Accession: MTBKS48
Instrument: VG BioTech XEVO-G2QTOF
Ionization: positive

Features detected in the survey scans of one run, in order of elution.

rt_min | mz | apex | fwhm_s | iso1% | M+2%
6.59 | 349.237 | 1.0e3 | 1 | - | -
6.62 | 110.021 | 5.9e2 | 2 | - | -
6.62 | 169.978 | 8.0e2 | 2 | - | -
6.62 | 534.303 | 4.8e2 | 2 | - | -
6.62 | 218.159 | 4.0e2 | 2 | - | -
6.64 | 309.206 | 1.1e3 | 3 | - | -
6.64 | 182.986 | 4.2e2 | 1 | - | -
6.64 | 552.333 | 4.8e2 | 2 | - | -
6.66 | 323.222 | 4.6e2 | 1 | - | -
6.67 | 321.204 | 4.0e2 | 1 | - | -
6.67 | 112.019 | 3.9e2 | 2 | - | -
6.68 | 321.205 | 3.9e2 | 1 | - | -
6.68 | 291.197 | 5.9e2 | 1 | - | -
6.68 | 186.958 | 5.8e2 | 2 | - | -
6.70 | 182.985 | 5.8e2 | 2 | - | -
6.70 | 182.983 | 3.9e2 | 1 | - | -
6.72 | 379.300 | 3.9e2 | 1 | - | -
6.72 | 110.021 | 5.6e2 | 4 | - | -
6.73 | 130.967 | 5.1e2 | 1 | - | -
6.75 | 186.957 | 7.5e2 | 3 | - | -
6.75 | 182.986 | 4.3e2 | 4 | - | -
6.75 | 128.951 | 4.3e2 | 5 | - | -
6.78 | 186.955 | 6.0e2 | 2 | - | -
6.78 | 552.329 | 6.7e2 | 3 | - | -
6.79 | 111.019 | 4.7e2 | 1 | - | -
6.79 | 352.259 | 6.0e2 | 2 | - | -
6.79 | 495.293 | 4.4e2 | 2 | - | -
6.80 | 335.061 | 4.8e2 | 1 | - | -
6.81 | 495.295 | 5.9e2 | 1 | - | -
6.81 | 127.040 | 5.8e2 | 2 | - | -
6.81 | 213.043 | 4.0e2 | 0 | - | -
6.81 | 186.957 | 7.5e2 | 7 | - | -
6.81 | 273.183 | 4.9e2 | 1 | - | -
6.81 | 110.019 | 4.5e2 | 3 | - | -
6.81 | 181.121 | 5.9e2 | 1 | - | -
6.81 | 130.967 | 5.6e2 | 1 | - | -
6.81 | 317.051 | 5.4e2 | 5 | - | -
6.82 | 231.050 | 4.1e2 | 2 | - | -
6.82 | 335.058 | 3.9e2 | 1 | - | -
6.82 | 513.299 | 3.9e2 | 1 | - | -
6.82 | 275.201 | 7.2e2 | 1 | 21 | -
6.83 | 291.197 | 9.5e2 | 3 | 23 | -
6.83 | 548.303 | 4.7e2 | 2 | - | -
6.83 | 275.197 | 8.1e2 | 1 | - | -
6.83 | 127.038 | 5.3e2 | 1 | - | -
6.83 | 401.233 | 8.4e2 | 2 | - | -
6.84 | 275.202 | 8.6e2 | 2 | - | -
6.84 | 112.017 | 4.1e2 | 1 | - | -
6.84 | 365.234 | 7.2e2 | 3 | - | -
6.85 | 182.127 | 7.8e2 | 3 | 13 | -
6.85 | 182.985 | 4.7e2 | 4 | - | -
6.86 | 437.252 | 6.6e2 | 3 | - | -
6.86 | 291.192 | 6.2e2 | 2 | - | -
6.86 | 112.018 | 5.2e2 | 3 | - | -
6.87 | 293.207 | 6.4e2 | 1 | - | -
6.87 | 110.021 | 5.9e2 | 4 | - | -
6.89 | 534.314 | 3.9e2 | 3 | 31 | -
6.90 | 350.243 | 5.0e2 | 2 | - | -
6.91 | 186.954 | 3.9e2 | 1 | - | -
6.93 | 154.989 | 4.7e2 | 1 | - | -
6.93 | 349.231 | 7.4e2 | 1 | - | -
6.94 | 110.020 | 4.2e2 | 3 | - | -
6.95 | 365.234 | 6.4e2 | 3 | - | -
6.96 | 291.189 | 3.9e2 | 1 | - | -
6.96 | 186.953 | 5.9e2 | 2 | - | -
6.98 | 291.195 | 4.9e2 | 1 | - | -
6.98 | 365.230 | 5.2e2 | 1 | - | -
6.98 | 228.195 | 5.0e2 | 2 | 21 | -
6.98 | 112.019 | 5.2e2 | 2 | - | -
6.99 | 169.978 | 6.7e2 | 1 | - | -
6.99 | 474.262 | 5.1e2 | 3 | - | -
6.99 | 182.986 | 4.2e2 | 4 | - | -
7.00 | 534.315 | 5.0e2 | 1 | - | -
7.00 | 228.198 | 5.1e2 | 1 | - | -
7.02 | 339.218 | 5.6e2 | 3 | - | -
7.02 | 675.268 | 4.3e2 | 1 | - | -
7.03 | 534.322 | 1.1e3 | 2 | - | -
7.03 | 169.982 | 3.9e2 | 1 | - | -
7.03 | 199.133 | 4.4e2 | 1 | - | -
7.04 | 321.203 | 4.0e2 | 1 | - | -
7.04 | 130.966 | 5.3e2 | 1 | - | -
7.04 | 516.308 | 1.1e3 | 3 | 22 | -
7.04 | 367.254 | 5.3e2 | 1 | - | -
7.05 | 275.198 | 3.9e2 | 1 | - | -
7.05 | 182.988 | 4.1e2 | 1 | - | -
7.05 | 289.179 | 3.8e2 | 1 | - | -
7.05 | 301.284 | 6.9e2 | 4 | - | -
7.05 | 111.043 | 4.2e2 | 1 | - | -
7.06 | 145.099 | 4.0e2 | 1 | - | -
7.06 | 275.204 | 3.9e2 | 1 | - | -
7.06 | 381.316 | 6.1e2 | 1 | - | -
7.06 | 125.061 | 3.9e2 | 1 | - | -
7.06 | 293.210 | 6.3e2 | 2 | - | -
7.06 | 154.991 | 4.6e2 | 7 | - | -
7.07 | 534.321 | 4.4e2 | 1 | - | -
7.07 | 675.260 | 4.3e2 | 1 | - | -
7.07 | 163.107 | 4.2e2 | 1 | - | -
7.07 | 199.135 | 8.4e2 | 3 | - | -
7.07 | 367.245 | 6.0e2 | 1 | - | -
7.08 | 163.116 | 5.8e2 | 1 | - | -
7.08 | 111.045 | 5.1e2 | 1 | - | -
7.08 | 112.019 | 4.7e2 | 1 | - | -
7.09 | 182.128 | 5.5e2 | 1 | - | -
7.09 | 182.987 | 4.2e2 | 1 | - | -
7.09 | 325.236 | 4.2e2 | 1 | - | -
7.09 | 169.973 | 4.0e2 | 2 | - | -
7.10 | 293.212 | 6.6e2 | 2 | - | -
7.10 | 186.956 | 6.2e2 | 1 | - | -
7.10 | 110.020 | 5.5e2 | 1 | - | -
7.10 | 292.200 | 6.6e2 | 1 | - | -
7.10 | 112.016 | 3.9e2 | 1 | - | -
7.10 | 158.154 | 7.0e2 | 1 | - | -
7.11 | 273.189 | 4.8e2 | 2 | - | -
7.12 | 292.197 | 6.1e2 | 3 | - | -
7.12 | 158.152 | 4.3e2 | 1 | - | -
7.12 | 273.183 | 5.5e2 | 3 | - | -
7.13 | 240.114 | 5.1e2 | 2 | - | -
7.13 | 324.217 | 4.4e2 | 1 | - | -
7.14 | 292.203 | 5.3e2 | 1 | - | -
7.14 | 169.977 | 5.7e2 | 5 | - | -
7.14 | 333.243 | 6.0e2 | 2 | - | -
7.15 | 293.211 | 6.6e2 | 1 | - | -
7.16 | 112.016 | 5.2e2 | 1 | - | -
7.17 | 293.207 | 4.3e2 | 1 | - | -
7.18 | 139.987 | 4.4e2 | 1 | - | -
7.18 | 182.984 | 4.4e2 | 3 | - | -
7.18 | 532.303 | 5.4e2 | 1 | - | -
7.19 | 275.201 | 3.9e2 | 4 | - | -
7.19 | 349.235 | 5.8e2 | 1 | - | -
7.20 | 186.956 | 5.7e2 | 6 | - | -
7.20 | 169.977 | 4.7e2 | 1 | - | -
7.20 | 521.250 | 4.0e2 | 2 | - | -
7.21 | 378.298 | 4.3e2 | 1 | - | -
7.24 | 349.233 | 5.3e2 | 1 | - | -
7.25 | 291.197 | 6.1e2 | 6 | - | -
7.25 | 421.259 | 5.8e2 | 2 | 36 | -
7.25 | 325.232 | 5.1e2 | 1 | - | -
7.26 | 325.243 | 5.7e2 | 1 | - | -
7.27 | 112.019 | 6.4e2 | 3 | - | -
7.27 | 233.189 | 4.1e2 | 3 | - | -
7.27 | 325.237 | 8.1e2 | 2 | - | -
7.32 | 351.253 | 4.7e2 | 1 | - | -
7.33 | 291.190 | 4.8e2 | 1 | - | -
7.34 | 186.957 | 5.7e2 | 1 | - | -
7.34 | 139.989 | 4.4e2 | 4 | - | -
7.35 | 186.951 | 3.8e2 | 1 | - | -
7.35 | 169.977 | 4.8e2 | 2 | - | -
7.36 | 112.018 | 5.7e2 | 3 | - | -
7.38 | 476.275 | 5.3e2 | 2 | - | -
7.38 | 265.176 | 4.1e2 | 1 | - | -
7.38 | 186.960 | 4.2e2 | 1 | - | -
7.39 | 534.325 | 4.6e2 | 1 | - | -
7.39 | 518.324 | 7.9e2 | 1 | - | -
7.40 | 139.991 | 3.9e2 | 1 | - | -
7.41 | 518.320 | 7.2e2 | 1 | - | -
7.41 | 130.967 | 4.3e2 | 4 | - | -
7.41 | 278.180 | 4.8e2 | 1 | - | -
7.41 | 158.963 | 7.6e2 | 1 | - | -
7.41 | 289.175 | 4.4e2 | 3 | - | -
7.42 | 536.338 | 5.8e2 | 2 | - | -
7.42 | 518.327 | 8.9e2 | 1 | 51 | -
7.42 | 112.019 | 5.2e2 | 1 | - | -
7.43 | 289.179 | 5.2e2 | 2 | - | -
7.44 | 275.199 | 4.5e2 | 1 | - | -
7.44 | 325.237 | 4.3e2 | 1 | - | -
7.45 | 323.223 | 4.1e2 | 2 | - | -
7.45 | 518.325 | 4.4e2 | 1 | - | -
7.47 | 186.952 | 4.9e2 | 1 | - | -
7.47 | 351.255 | 5.7e2 | 1 | - | -
7.48 | 154.991 | 3.9e2 | 2 | - | -
7.48 | 323.223 | 3.9e2 | 1 | - | -
7.48 | 112.016 | 5.3e2 | 1 | - | -
7.48 | 186.953 | 4.0e2 | 1 | - | -
7.48 | 273.185 | 8.1e2 | 2 | - | -
7.49 | 309.209 | 7.5e2 | 1 | - | -
7.50 | 351.249 | 4.7e2 | 1 | - | -
7.50 | 184.986 | 4.2e2 | 3 | - | -
7.51 | 169.978 | 5.5e2 | 8 | - | -
7.51 | 313.277 | 4.1e2 | 1 | - | -
7.51 | 273.189 | 8.2e2 | 1 | 22 | -
7.51 | 273.185 | 9.5e2 | 1 | 19 | -
7.51 | 309.204 | 5.0e2 | 1 | - | -
7.52 | 128.952 | 4.0e2 | 1 | - | -
7.52 | 492.269 | 6.6e2 | 3 | - | -
7.52 | 309.207 | 4.9e2 | 1 | - | -
7.52 | 139.987 | 4.6e2 | 6 | - | -
7.53 | 169.974 | 4.4e2 | 1 | - | -
7.53 | 292.204 | 5.2e2 | 1 | - | -
7.53 | 273.187 | 5.7e2 | 1 | - | -
7.55 | 279.090 | 4.2e2 | 1 | - | -
7.55 | 275.203 | 5.1e2 | 2 | - | -
7.56 | 275.200 | 6.0e2 | 1 | - | -
7.56 | 139.988 | 4.2e2 | 1 | - | -
7.56 | 535.323 | 6.1e2 | 1 | - | -
7.57 | 112.017 | 4.9e2 | 3 | - | -
7.57 | 293.212 | 5.6e2 | 1 | 22 | -
7.58 | 289.180 | 7.5e2 | 1 | - | -
7.59 | 182.988 | 4.0e2 | 1 | - | -
7.59 | 289.177 | 8.9e2 | 2 | - | -
7.59 | 186.958 | 4.7e2 | 1 | - | -
7.60 | 325.238 | 8.0e2 | 1 | 22 | -
7.60 | 289.183 | 5.6e2 | 1 | - | -
7.60 | 169.979 | 5.0e2 | 4 | - | -
7.61 | 325.235 | 1.1e3 | 1 | - | -
7.61 | 233.191 | 5.4e2 | 2 | - | -
7.62 | 266.187 | 5.0e2 | 1 | - | -
7.62 | 110.021 | 5.6e2 | 2 | - | -
7.62 | 307.223 | 3.8e2 | 0 | 21 | -
7.63 | 229.157 | 4.3e2 | 1 | - | -
7.63 | 186.957 | 3.9e2 | 2 | - | -
7.63 | 219.176 | 7.6e2 | 1 | - | -
7.63 | 177.055 | 9.2e2 | 3 | - | -
7.64 | 163.114 | 4.4e2 | 3 | - | -
7.64 | 349.237 | 3.9e2 | 1 | - | -
7.64 | 169.976 | 4.7e2 | 1 | - | -
7.65 | 112.018 | 8.5e2 | 1 | - | -
7.65 | 266.184 | 7.9e2 | 3 | - | -
7.65 | 229.158 | 5.2e2 | 1 | - | -
7.65 | 139.987 | 4.1e2 | 1 | - | -
7.65 | 219.174 | 9.5e2 | 4 | - | -
7.66 | 229.162 | 3.9e2 | 1 | - | -
7.67 | 186.958 | 3.9e2 | 1 | - | -
7.67 | 229.157 | 3.9e2 | 1 | - | -
7.68 | 169.979 | 5.5e2 | 1 | - | -
7.69 | 186.955 | 7.2e2 | 3 | - | -
7.69 | 139.989 | 4.1e2 | 1 | - | -
7.70 | 233.189 | 9.1e2 | 3 | - | -
7.70 | 490.280 | 5.3e2 | 1 | - | -
7.70 | 275.204 | 4.4e2 | 2 | - | -
7.71 | 169.979 | 4.2e2 | 1 | - | -
7.72 | 491.294 | 8.3e2 | 2 | - | -
7.72 | 491.303 | 4.9e2 | 1 | - | -
7.73 | 111.023 | 1.0e3 | 2 | - | -
7.73 | 169.976 | 3.8e2 | 1 | - | -
7.74 | 110.018 | 4.2e2 | 1 | - | -
7.74 | 233.184 | 4.1e2 | 1 | - | -
7.76 | 277.184 | 4.5e2 | 1 | - | -
7.76 | 275.200 | 6.6e2 | 2 | - | -
7.77 | 491.290 | 4.4e2 | 1 | - | -
7.77 | 139.988 | 5.1e2 | 4 | - | -
7.77 | 209.056 | 4.6e2 | 1 | - | -
7.79 | 209.061 | 5.3e2 | 1 | - | -
7.82 | 325.237 | 6.3e2 | 3 | - | -
7.82 | 186.957 | 5.7e2 | 3 | - | -
7.84 | 293.217 | 4.4e2 | 1 | - | -
7.84 | 110.020 | 4.4e2 | 1 | - | -
7.84 | 139.990 | 4.8e2 | 1 | - | -
7.86 | 448.250 | 4.2e2 | 2 | - | -
7.87 | 158.963 | 7.6e2 | 1 | - | -
7.87 | 293.217 | 4.4e2 | 1 | - | -
7.87 | 293.212 | 5.0e2 | 2 | - | -
7.87 | 186.957 | 4.2e2 | 2 | - | -
7.88 | 110.020 | 5.3e2 | 2 | - | -
7.88 | 336.288 | 4.5e2 | 1 | - | -
7.89 | 139.990 | 4.7e2 | 1 | - | -
7.90 | 139.987 | 6.0e2 | 1 | - | -
7.91 | 275.207 | 4.3e2 | 1 | - | -
7.92 | 158.961 | 8.2e2 | 9 | 8 | -
7.93 | 336.290 | 4.4e2 | 1 | - | -
7.94 | 186.955 | 4.0e2 | 3 | - | -
7.95 | 350.245 | 5.0e2 | 1 | - | -
7.95 | 293.207 | 5.1e2 | 3 | - | -
7.95 | 293.213 | 4.4e2 | 2 | - | -
7.97 | 186.954 | 3.8e2 | 1 | - | -
7.97 | 169.978 | 3.9e2 | 1 | - | -
7.98 | 169.976 | 4.2e2 | 1 | - | -
7.99 | 275.196 | 3.9e2 | 2 | - | -
8.01 | 249.182 | 5.9e2 | 1 | - | -
8.02 | 323.220 | 5.3e2 | 3 | 26 | -
8.02 | 429.199 | 6.9e2 | 1 | 32 | -
8.02 | 169.977 | 4.7e2 | 3 | - | -
8.03 | 112.018 | 6.8e2 | 1 | - | -
8.03 | 275.202 | 7.1e2 | 2 | - | -
8.03 | 323.216 | 4.3e2 | 2 | - | -
8.04 | 291.195 | 5.0e2 | 4 | - | -
8.05 | 429.198 | 9.0e2 | 2 | - | -
8.05 | 429.211 | 5.5e2 | 3 | - | -
8.06 | 186.953 | 4.0e2 | 1 | - | -
8.07 | 429.203 | 7.3e2 | 1 | 25 | -
8.07 | 367.245 | 1.1e3 | 3 | 24 | -
8.08 | 154.990 | 4.0e2 | 3 | - | -
8.09 | 389.225 | 4.0e2 | 1 | - | -
8.09 | 277.213 | 3.8e2 | 1 | - | -
8.11 | 293.209 | 6.0e2 | 3 | - | -
8.11 | 110.016 | 5.0e2 | 1 | - | -
8.11 | 275.205 | 1.0e3 | 1 | - | -
8.11 | 110.020 | 5.1e2 | 2 | - | -
8.12 | 275.198 | 9.7e2 | 1 | - | -
8.13 | 110.019 | 4.9e2 | 1 | - | -
8.13 | 350.244 | 4.5e2 | 1 | - | -
8.13 | 169.977 | 4.5e2 | 4 | - | -
8.14 | 184.985 | 4.3e2 | 2 | - | -
8.14 | 186.957 | 4.6e2 | 2 | - | -
8.14 | 353.273 | 4.4e2 | 2 | 29 | -
8.15 | 139.987 | 5.4e2 | 1 | - | -
8.16 | 250.189 | 4.5e2 | 1 | - | -
8.17 | 249.189 | 9.9e2 | 1 | - | -
8.19 | 275.200 | 5.1e2 | 1 | - | -
8.22 | 275.200 | 4.4e2 | 2 | - | -
8.22 | 112.018 | 9.0e2 | 2 | - | -
8.23 | 291.198 | 4.2e2 | 1 | - | -
8.23 | 105.033 | 4.8e2 | 3 | - | -
8.25 | 139.985 | 5.7e2 | 1 | - | -
8.26 | 184.082 | 7.0e2 | 1 | - | -
8.28 | 158.962 | 4.4e2 | 1 | - | -
8.28 | 139.988 | 5.7e2 | 4 | - | -
8.30 | 639.427 | 3.9e2 | 0 | - | -
8.30 | 110.019 | 7.1e2 | 0 | - | -
8.31 | 307.229 | 4.5e2 | 3 | - | -
8.34 | 233.190 | 1.0e3 | 3 | 23 | -
8.34 | 215.180 | 7.2e2 | 3 | - | -
8.34 | 139.986 | 5.0e2 | 3 | - | -
8.34 | 613.403 | 4.4e2 | 2 | 32 | -
8.35 | 158.965 | 4.4e2 | 4 | - | -
8.35 | 184.987 | 4.4e2 | 5 | - | -
8.35 | 469.277 | 4.6e2 | 3 | - | -
8.35 | 613.417 | 5.5e2 | 1 | 48 | -
8.35 | 233.186 | 7.1e2 | 1 | - | -
8.36 | 613.410 | 7.7e2 | 4 | - | -
8.36 | 275.199 | 6.4e2 | 1 | - | -
8.37 | 657.426 | 4.5e2 | 2 | - | -
8.38 | 613.420 | 5.1e2 | 1 | - | -
8.38 | 276.203 | 6.4e2 | 3 | - | -
8.38 | 139.988 | 5.4e2 | 3 | - | -
8.38 | 110.020 | 4.2e2 | 2 | - | -
8.39 | 333.210 | 4.2e2 | 1 | - | -
8.39 | 333.203 | 4.4e2 | 1 | - | -
8.40 | 351.254 | 7.6e2 | 4 | - | -
8.41 | 294.215 | 4.9e2 | 1 | - | -
8.42 | 112.021 | 4.1e2 | 1 | - | -
8.44 | 291.191 | 5.8e2 | 1 | - | -
8.47 | 139.988 | 6.1e2 | 5 | - | -
8.48 | 112.018 | 6.9e2 | 2 | - | -
8.50 | 351.252 | 9.9e2 | 4 | - | -
8.51 | 261.220 | 1.2e3 | 1 | - | -
8.51 | 659.366 | 4.8e2 | 1 | - | -
8.51 | 367.158 | 4.2e2 | 0 | - | -
8.51 | 184.987 | 4.2e2 | 1 | - | -
8.51 | 354.272 | 1.1e3 | 4 | - | -
8.52 | 243.211 | 4.5e2 | 4 | - | -
8.53 | 325.239 | 4.7e2 | 1 | - | -
8.53 | 111.117 | 4.0e2 | 2 | - | -
8.54 | 497.311 | 8.7e2 | 4 | 35 | 18
8.54 | 110.020 | 4.1e2 | 4 | - | -
8.54 | 367.148 | 5.6e2 | 3 | - | -
8.54 | 659.363 | 6.1e2 | 3 | - | -
8.55 | 158.962 | 7.2e2 | 4 | - | -
8.55 | 351.260 | 3.9e2 | 1 | 21 | -
8.55 | 233.190 | 4.0e2 | 2 | - | -
8.57 | 112.017 | 6.0e2 | 3 | - | -
8.57 | 354.271 | 5.8e2 | 1 | - | -
8.58 | 112.020 | 5.1e2 | 1 | - | -
8.60 | 614.409 | 5.2e2 | 3 | - | -
8.60 | 518.332 | 4.0e2 | 0 | - | -
8.61 | 775.459 | 4.1e2 | 2 | - | -
8.62 | 365.318 | 4.5e2 | 1 | - | -
8.62 | 110.019 | 4.4e2 | 1 | - | -
8.63 | 184.985 | 4.3e2 | 1 | - | -
8.63 | 184.074 | 5.2e2 | 1 | - | -
8.63 | 365.325 | 8.2e2 | 1 | 19 | -
8.64 | 349.243 | 4.9e2 | 1 | - | -
8.64 | 520.328 | 4.0e2 | 3 | - | -
8.65 | 613.410 | 1.1e3 | 2 | - | -
8.66 | 110.019 | 4.1e2 | 1 | - | -
8.66 | 139.989 | 5.4e2 | 1 | - | -
8.66 | 335.249 | 3.9e2 | 1 | - | -
8.67 | 613.403 | 6.8e2 | 2 | 40 | -
8.67 | 476.275 | 1.0e3 | 1 | - | -
8.67 | 365.321 | 5.7e2 | 1 | - | -
8.68 | 184.071 | 5.9e2 | 3 | - | -
8.68 | 476.283 | 4.9e2 | 1 | - | -
8.70 | 158.961 | 5.5e2 | 3 | - | -
8.70 | 364.327 | 4.6e2 | 1 | - | -
8.70 | 291.196 | 6.9e2 | 3 | - | -
8.70 | 181.119 | 6.0e2 | 1 | - | -
8.72 | 110.021 | 3.9e2 | 1 | - | -
8.72 | 112.018 | 7.3e2 | 7 | - | -
8.72 | 181.124 | 3.9e2 | 2 | - | -
8.72 | 261.219 | 1.1e3 | 2 | - | -
8.73 | 184.985 | 4.4e2 | 1 | - | -
8.73 | 354.267 | 9.7e2 | 1 | - | -
8.74 | 349.234 | 4.9e2 | 1 | 37 | -
8.74 | 243.207 | 5.7e2 | 1 | - | -
8.74 | 315.186 | 4.0e2 | 1 | - | -
8.74 | 354.271 | 9.3e2 | 3 | 19 | -
8.75 | 249.185 | 9.6e2 | 4 | - | -
8.75 | 277.205 | 6.7e2 | 2 | - | -
8.75 | 239.178 | 4.0e2 | 1 | - | -
8.75 | 249.149 | 4.2e2 | 1 | - | -
8.76 | 151.109 | 3.9e2 | 1 | - | -
8.76 | 331.166 | 5.5e2 | 4 | - | -
8.76 | 110.020 | 4.3e2 | 2 | - | -
8.77 | 295.213 | 4.3e2 | 1 | - | -
8.77 | 367.151 | 4.2e2 | 1 | - | -
8.77 | 349.128 | 6.3e2 | 2 | - | -
8.77 | 112.020 | 6.2e2 | 0 | - | -
8.77 | 184.984 | 4.2e2 | 1 | - | -
8.78 | 468.304 | 6.8e2 | 3 | - | -
8.78 | 315.190 | 6.7e2 | 1 | - | -
8.78 | 249.184 | 4.3e2 | 0 | - | -
